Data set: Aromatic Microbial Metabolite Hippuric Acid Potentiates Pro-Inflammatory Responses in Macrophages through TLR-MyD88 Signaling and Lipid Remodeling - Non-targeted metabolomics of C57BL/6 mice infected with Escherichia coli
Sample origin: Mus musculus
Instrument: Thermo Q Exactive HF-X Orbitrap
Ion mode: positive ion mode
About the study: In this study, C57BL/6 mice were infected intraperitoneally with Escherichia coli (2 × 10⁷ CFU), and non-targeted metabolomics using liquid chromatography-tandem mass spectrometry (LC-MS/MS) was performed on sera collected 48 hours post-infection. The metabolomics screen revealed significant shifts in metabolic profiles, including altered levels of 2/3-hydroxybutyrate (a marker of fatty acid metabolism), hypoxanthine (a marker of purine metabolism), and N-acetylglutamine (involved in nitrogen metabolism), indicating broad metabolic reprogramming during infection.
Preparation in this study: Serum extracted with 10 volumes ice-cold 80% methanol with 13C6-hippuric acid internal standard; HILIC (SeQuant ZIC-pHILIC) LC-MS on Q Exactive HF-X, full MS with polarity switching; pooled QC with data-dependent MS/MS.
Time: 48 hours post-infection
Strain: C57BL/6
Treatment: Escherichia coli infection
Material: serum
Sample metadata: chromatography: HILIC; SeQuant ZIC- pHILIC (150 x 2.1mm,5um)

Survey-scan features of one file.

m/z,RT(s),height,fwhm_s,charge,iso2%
207.1748,168,5.0e5,8,-,-
85.0650,168,4.7e5,16,-,-
202.1589,168,3.8e5,8,-,-
247.1293,170,1.4e6,4,-,-
81.0701,170,7.5e5,10,-,-
177.0874,170,7.0e5,3,-,-
212.0592,170,6.8e5,4,-,-
248.0703,170,6.5e5,7,-,-
167.0740,170,5.3e5,6,-,-
153.0633,171,4.1e6,6,-,-
153.0624,171,3.6e6,9,-,-
116.0709,171,2.0e6,12,-,-
127.0505,171,1.5e6,7,-,-
154.0977,171,1.2e6,6,-,-
592.3702,171,1.1e6,6,1,-
332.2435,171,9.5e5,7,-,-
545.0363,171,6.4e5,13,-,-
206.1027,171,5.3e5,8,-,-
248.1683,172,5.0e6,9,1,-
226.1441,172,1.5e6,8,-,-
543.0385,172,1.1e6,12,-,-
448.2183,172,1.1e6,8,-,-
153.0610,172,1.1e6,10,-,-
153.0719,172,1.0e6,9,-,-
263.1030,172,6.8e5,6,-,-
153.0597,172,6.6e5,10,-,-
194.0928,172,5.4e5,6,-,-
126.0665,172,4.7e5,16,-,-
229.1440,172,3.7e5,54,-,-
169.0611,173,5.7e6,10,1,-
104.1073,173,3.9e6,76,-,-
237.1489,173,1.8e6,11,-,-
231.1417,173,1.2e6,10,-,-
276.1083,173,9.5e5,6,-,-
269.1388,173,8.0e5,9,-,-
210.0435,173,7.2e5,7,-,-
219.0803,173,7.1e5,6,-,-
222.0798,173,6.9e5,9,-,-
125.0712,173,5.6e5,8,-,-
136.1053,173,4.2e5,100,-,-
153.0912,173,3.9e5,26,-,-
307.0209,173,3.8e5,8,-,-
550.3873,173,3.1e5,17,-,-
158.0815,174,2.4e6,8,-,-
180.0659,174,1.5e6,9,-,-
109.0321,174,8.3e5,8,-,-
300.2023,174,6.2e5,210,-,-
140.0709,174,3.8e5,8,-,-
375.1555,174,3.4e5,11,-,-
160.0431,174,3.4e5,7,-,-
445.1207,174,3.0e5,29,-,-
142.0864,175,6.5e5,4,-,-
117.0913,175,4.8e5,137,-,-
381.2027,175,3.8e5,9,-,-
98.0603,175,3.2e5,17,-,-
260.1860,176,2.3e6,8,1,-
363.2170,176,3.1e5,19,-,-
153.0633,177,9.0e5,4,-,-
520.3637,177,4.8e5,15,-,-
233.0925,179,2.1e6,9,-,-
380.2565,179,1.5e6,17,1,-
130.0654,179,1.1e6,9,-,-
139.0505,179,7.0e5,9,-,-
267.1724,179,4.4e5,107,-,-
223.1081,179,4.0e5,13,-,-
264.2690,179,3.8e5,13,-,-
160.0761,179,3.4e5,8,-,-
129.0913,179,3.0e5,47,-,-
483.3280,179,2.8e5,18,-,-
206.0816,180,5.7e6,8,1,-
135.1019,180,5.0e6,32,-,-
188.0709,180,6.6e5,7,-,-
250.0939,180,5.3e5,8,-,-
213.0950,180,3.0e5,13,-,-
142.0866,181,4.2e6,6,1,-
100.0760,181,1.8e6,26,-,-
306.1373,181,3.7e5,9,-,-
574.3178,181,3.6e5,34,-,-
462.1473,181,3.5e5,122,-,-
192.1599,182,6.0e6,4,-,-
55.1484,182,2.2e6,7,-,-
223.1697,182,8.7e5,12,-,-
182.0486,182,4.5e5,17,-,-
217.1188,183,1.7e6,12,-,-
151.0618,183,1.7e6,9,-,-
124.0873,183,6.6e5,12,-,-
102.0553,184,2.1e6,11,-,-
213.1067,184,1.4e6,13,-,-
160.0972,184,9.2e5,16,-,-
85.0287,184,3.8e5,16,-,-
205.1592,184,3.1e5,8,-,-
302.1240,185,7.6e5,10,-,-
520.3177,185,4.4e5,12,-,-
198.1130,185,3.0e5,33,-,-
190.1079,186,4.4e6,105,-,-
192.0660,186,4.6e5,10,-,-
215.1031,186,3.3e5,26,-,-
220.1185,187,3.3e6,3,-,-
382.2723,187,4.6e5,30,-,-
55.1485,189,1.7e6,6,-,-
75.0555,190,4.6e5,15,-,-
236.1133,190,4.1e5,87,-,-
118.1230,190,3.2e5,18,-,-
111.0444,190,3.0e5,108,-,-
119.0899,191,5.9e5,43,-,-
496.3237,191,5.0e5,13,-,-
303.2001,191,3.1e5,22,-,-
304.2124,192,5.8e5,13,-,-
164.0922,192,3.5e5,15,-,-
251.0485,192,3.3e5,15,-,-
141.1139,193,4.5e6,6,-,-
132.0659,193,4.2e6,15,-,-
90.0553,193,1.1e6,21,-,-
113.0712,193,3.7e5,18,-,-
168.1235,194,6.0e6,16,-,-
246.1705,194,2.0e6,17,1,-
195.0884,194,6.3e5,107,-,-
496.3621,194,5.9e5,10,-,-
176.0381,194,4.5e5,13,-,-
420.3196,194,4.0e5,109,-,-
196.0808,194,3.8e5,90,-,-
136.0761,195,1.8e6,13,-,-
178.0867,195,4.5e5,15,-,-
383.2182,195,3.7e5,152,-,-
224.0922,196,4.9e6,15,1,-
186.0861,196,4.5e6,9,-,-
182.0817,196,8.3e5,12,-,-
304.2487,196,8.2e5,116,-,-
74.0602,198,1.6e6,11,-,-
220.1121,198,5.4e5,16,-,-
212.0897,198,5.1e5,30,-,-
135.1019,199,4.6e6,21,-,-
141.1138,199,4.3e6,8,-,-
332.1516,199,2.1e6,11,1,-
324.0921,199,3.9e5,17,-,-
202.1079,200,2.6e6,19,-,-
184.0973,200,1.2e6,19,-,-
331.1551,200,6.1e5,13,-,-
55.0288,200,5.9e5,20,-,-
323.1818,200,3.6e5,15,-,-
314.1411,200,3.5e5,9,-,-
74.0602,201,1.7e6,9,-,-
240.0719,201,1.4e6,15,-,-
242.1003,201,1.1e6,17,-,-
55.0292,201,4.7e5,20,-,-
349.1781,201,3.3e5,12,-,-
234.1149,201,3.1e5,11,-,-
171.1132,202,5.8e6,41,-,-
168.0330,202,1.9e6,13,-,-
126.0223,202,1.7e6,13,-,-
246.1149,202,8.6e5,17,-,-
190.0149,202,4.8e5,12,-,-
220.1135,202,4.6e5,15,-,-
245.0272,202,3.7e5,16,-,-
113.0349,203,2.7e6,12,-,-
185.0596,203,2.9e5,17,-,-
130.0615,204,1.7e6,13,-,-
87.0556,204,8.1e5,16,-,-
308.1569,204,3.8e5,15,-,-
186.0862,205,4.7e6,19,1,-
146.0815,205,2.7e6,7,-,-
245.1501,205,5.1e5,61,-,-
203.1107,205,3.9e5,27,-,-
213.0953,207,3.5e5,46,-,-
160.0609,208,9.0e5,16,-,-
227.0756,208,3.1e5,13,-,-
196.0643,208,3.0e5,30,-,-
220.1369,209,1.1e6,21,-,-
212.0595,209,7.1e5,15,-,-
154.1230,209,4.0e5,22,-,-
227.1031,209,3.2e5,72,-,-
171.1133,213,5.9e6,6,-,-
318.1360,213,3.2e5,20,-,-
244.1549,213,2.9e5,47,-,-
255.1232,214,3.7e5,18,-,-
145.0693,214,3.0e5,26,-,-
151.0619,216,1.1e6,13,-,-
240.1024,216,6.4e5,20,-,-
283.1042,216,3.7e5,16,-,-
146.0816,218,5.5e6,20,1,-
140.0346,218,2.8e6,13,1,-
122.0240,218,9.2e5,12,-,-
241.0936,218,4.9e5,13,-,-
163.0506,218,3.6e5,13,-,-
195.1022,218,3.1e5,19,-,-
86.0603,219,5.3e6,24,1,-
176.0711,219,3.4e5,13,-,-
144.0659,222,4.7e6,31,-,-
128.0710,222,3.7e5,50,-,-
195.1232,223,6.8e6,79,-,-
120.0659,223,9.6e5,19,-,-
264.1253,223,6.9e5,13,-,-
156.0659,223,4.7e5,16,-,-
149.0813,223,4.1e5,35,-,-
208.0643,223,3.3e5,17,-,-
122.0815,226,2.4e6,96,1,-
176.0922,226,4.5e5,63,-,-
242.1141,226,4.1e5,15,-,-
239.1395,227,6.8e6,13,-,-
141.1139,227,4.7e6,24,-,-
